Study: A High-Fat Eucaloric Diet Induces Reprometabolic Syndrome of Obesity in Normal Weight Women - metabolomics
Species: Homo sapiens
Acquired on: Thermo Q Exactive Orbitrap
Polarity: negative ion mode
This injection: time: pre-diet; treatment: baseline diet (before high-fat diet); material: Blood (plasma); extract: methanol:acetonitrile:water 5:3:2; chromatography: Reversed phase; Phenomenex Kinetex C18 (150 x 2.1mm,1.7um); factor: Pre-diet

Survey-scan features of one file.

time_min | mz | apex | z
0.68 | 283.030 | 8.5e4 | -
0.68 | 198.075 | 7.4e4 | -
0.68 | 238.025 | 6.6e4 | -
0.68 | 134.046 | 6.2e4 | -
0.68 | 205.052 | 5.2e4 | -
0.68 | 221.082 | 5.0e4 | -
0.68 | 509.094 | 4.9e4 | -
0.68 | 334.126 | 4.9e4 | -
0.68 | 165.055 | 4.8e4 | -
0.68 | 546.041 | 4.3e4 | -
0.68 | 160.061 | 4.2e4 | -
0.68 | 169.086 | 3.7e4 | -
0.68 | 350.996 | 3.7e4 | -
0.68 | 463.094 | 3.3e4 | -
0.68 | 156.066 | 3.2e4 | -
0.68 | 155.070 | 3.1e4 | -
0.68 | 382.980 | 2.9e4 | -
0.68 | 79.029 | 2.8e4 | -
0.68 | 176.993 | 2.8e4 | -
0.68 | 124.039 | 2.1e4 | -
0.68 | 76.011 | 2.1e4 | -
0.69 | 130.943 | 3.8e5 | -
0.69 | 115.075 | 2.7e5 | 1
0.69 | 153.016 | 1.2e5 | -
0.69 | 116.971 | 9.5e4 | -
0.69 | 171.047 | 8.1e4 | -
0.69 | 98.965 | 7.1e4 | -
0.69 | 92.927 | 6.2e4 | -
0.69 | 93.000 | 5.4e4 | -
0.69 | 105.044 | 4.6e4 | -
0.69 | 237.015 | 4.3e4 | -
0.69 | 142.995 | 3.9e4 | -
0.69 | 171.498 | 3.7e4 | -
0.69 | 128.971 | 3.4e4 | -
0.69 | 159.938 | 3.3e4 | -
0.69 | 174.076 | 1.8e4 | -
0.69 | 85.039 | 1.5e5 | -
0.69 | 160.935 | 1.0e5 | -
0.69 | 111.007 | 3.8e4 | -
0.69 | 131.943 | 3.5e4 | -
0.69 | 135.055 | 3.3e4 | -
0.69 | 161.099 | 3.2e4 | -
0.69 | 121.030 | 2.8e4 | -
0.69 | 101.932 | 2.8e4 | -
0.69 | 153.066 | 2.6e4 | -
0.69 | 382.956 | 2.2e4 | -
0.69 | 67.029 | 2.1e4 | -
0.69 | 138.889 | 1.8e4 | -
0.69 | 178.972 | 1.6e4 | -
0.70 | 143.915 | 2.7e5 | -
0.70 | 150.889 | 1.2e5 | -
0.70 | 197.054 | 4.7e4 | -
0.70 | 118.898 | 3.8e4 | -
0.70 | 162.066 | 2.8e4 | -
0.70 | 118.968 | 2.6e4 | -
0.70 | 99.055 | 2.3e4 | -
0.70 | 441.059 | 1.9e4 | -
0.70 | 201.025 | 1.8e4 | -
0.71 | 108.995 | 2.7e5 | -
0.71 | 138.986 | 3.0e4 | -
0.71 | 187.009 | 2.7e4 | -
0.71 | 316.890 | 2.7e4 | -
0.71 | 325.982 | 2.5e4 | -
0.71 | 196.894 | 2.4e4 | -
0.71 | 255.233 | 1.7e4 | -
0.71 | 99.005 | 8.6e4 | -
0.71 | 152.886 | 4.0e4 | -
0.71 | 198.954 | 3.6e4 | -
0.71 | 129.066 | 3.0e4 | -
0.71 | 383.988 | 2.3e4 | -
0.71 | 126.904 | 2.0e4 | -
0.71 | 109.995 | 1.8e4 | -
0.71 | 238.913 | 1.7e4 | -
0.71 | 404.968 | 1.1e4 | -
0.72 | 176.043 | 7.0e4 | -
0.72 | 74.960 | 4.7e4 | -
0.72 | 116.923 | 3.3e4 | -
0.72 | 118.950 | 2.0e4 | -
0.72 | 76.957 | 1.7e4 | -
0.72 | 96.055 | 1.6e4 | -
0.72 | 401.954 | 1.5e4 | -
0.72 | 189.087 | 1.3e4 | -
0.73 | 83.032 | 1.5e4 | -
0.73 | 128.053 | 1.2e4 | -
0.73 | 186.973 | 3.8e4 | -
0.75 | 96.044 | 1.2e4 | -
0.75 | 214.939 | 1.2e4 | -
0.75 | 144.066 | 1.0e4 | -
0.75 | 151.889 | 9.3e3 | -
0.76 | 195.905 | 2.5e5 | -
0.76 | 216.853 | 1.7e5 | -
0.76 | 192.911 | 8.1e4 | -
0.76 | 148.988 | 4.3e4 | -
0.76 | 217.854 | 4.1e4 | -
0.76 | 133.922 | 2.3e4 | -
0.76 | 168.910 | 2.1e4 | -
0.76 | 369.983 | 2.0e4 | -
0.76 | 214.859 | 1.7e4 | -
0.76 | 368.985 | 1.6e4 | -
0.76 | 180.965 | 1.5e4 | -
0.76 | 152.970 | 1.5e4 | -
0.76 | 293.992 | 1.3e4 | -
0.76 | 134.888 | 1.2e4 | -
0.76 | 150.001 | 1.2e4 | -
0.76 | 166.993 | 1.2e4 | -
0.76 | 185.154 | 1.1e4 | -
0.76 | 130.982 | 9.5e3 | -
0.76 | 161.056 | 9.2e3 | -
0.76 | 96.976 | 1.1e5 | -
0.76 | 273.891 | 1.5e4 | -
0.76 | 218.852 | 1.1e4 | -
0.77 | 196.902 | 4.9e4 | -
0.78 | 234.976 | 2.1e4 | -
0.78 | 222.976 | 1.8e4 | -
0.78 | 176.894 | 1.2e4 | -
0.78 | 177.902 | 1.1e4 | -
0.78 | 186.876 | 9.4e3 | -
0.78 | 148.060 | 9.4e3 | -
0.79 | 132.922 | 2.0e5 | -
0.79 | 174.946 | 8.3e4 | -
0.79 | 240.871 | 7.6e4 | -
0.79 | 294.831 | 5.6e4 | 1
0.79 | 234.872 | 4.6e4 | -
0.79 | 210.900 | 2.0e4 | -
0.79 | 167.107 | 1.8e4 | -
0.79 | 134.959 | 1.5e4 | -
0.79 | 130.928 | 1.3e4 | -
0.79 | 77.968 | 1.3e4 | -
0.79 | 272.861 | 1.2e4 | -
0.79 | 246.888 | 1.0e4 | -
0.79 | 169.080 | 2.7e4 | -
0.79 | 158.978 | 2.4e4 | -
0.79 | 200.858 | 2.2e4 | -
0.79 | 154.935 | 2.0e4 | -
0.79 | 211.097 | 1.6e4 | -
0.79 | 263.104 | 1.5e4 | -
0.79 | 174.986 | 1.4e4 | -
0.79 | 187.097 | 1.1e4 | -
0.79 | 198.965 | 1.0e4 | -
0.80 | 237.871 | 4.9e4 | -
0.80 | 157.005 | 1.0e4 | -
0.80 | 173.081 | 8.8e3 | -
0.81 | 226.075 | 2.8e4 | -
0.83 | 117.931 | 1.0e4 | -
0.84 | 196.910 | 1.8e4 | -
0.84 | 132.953 | 1.7e4 | -
0.84 | 147.040 | 1.0e4 | -
0.84 | 168.077 | 3.3e5 | -
0.84 | 236.870 | 2.8e4 | -
0.84 | 461.965 | 2.1e4 | -
0.84 | 115.002 | 1.8e4 | -
0.84 | 208.070 | 1.7e4 | -
0.84 | 340.796 | 1.6e4 | -
0.84 | 174.933 | 1.1e4 | -
0.84 | 158.056 | 1.1e4 | -
0.84 | 246.888 | 9.9e3 | -
0.84 | 334.798 | 9.8e3 | -
0.85 | 118.926 | 1.6e5 | -
0.85 | 196.905 | 3.0e4 | -
0.85 | 135.030 | 2.8e4 | -
0.85 | 116.961 | 2.4e4 | -
0.85 | 170.079 | 1.8e4 | -
0.85 | 145.032 | 1.5e4 | -
0.85 | 125.054 | 1.1e4 | -
0.85 | 337.797 | 1.1e4 | -
0.87 | 145.051 | 1.5e4 | -
0.87 | 145.086 | 1.2e4 | -
0.91 | 118.926 | 1.6e5 | -
0.91 | 212.002 | 1.0e5 | -
0.91 | 186.113 | 1.9e4 | -
0.91 | 96.027 | 1.1e4 | -
0.91 | 131.035 | 1.0e4 | -
0.94 | 242.873 | 3.6e4 | -
0.94 | 230.916 | 1.7e4 | -
0.94 | 290.894 | 1.4e4 | -
0.94 | 338.796 | 1.3e4 | -
0.94 | 200.952 | 1.3e4 | -
0.94 | 334.798 | 1.0e4 | -
0.94 | 256.866 | 1.0e4 | -
0.95 | 136.990 | 2.3e4 | -
0.95 | 156.004 | 2.0e4 | -
0.95 | 115.002 | 1.8e4 | -
0.95 | 172.993 | 1.7e4 | -
0.95 | 120.029 | 1.0e4 | -
0.95 | 147.040 | 9.9e3 | -
0.95 | 185.154 | 9.0e3 | -
0.96 | 84.008 | 2.4e5 | -
0.96 | 130.956 | 5.2e4 | -
0.96 | 174.055 | 3.3e4 | -
0.96 | 96.983 | 3.2e4 | -
0.96 | 222.955 | 1.4e4 | -
0.96 | 162.934 | 1.4e4 | -
0.96 | 130.065 | 1.2e4 | -
0.96 | 122.966 | 1.2e4 | -
0.96 | 128.958 | 1.2e4 | -
0.96 | 163.839 | 1.0e4 | -
0.96 | 105.029 | 1.0e4 | -
0.96 | 125.023 | 1.0e4 | -
0.96 | 117.931 | 9.7e3 | -
0.98 | 115.002 | 1.3e4 | -
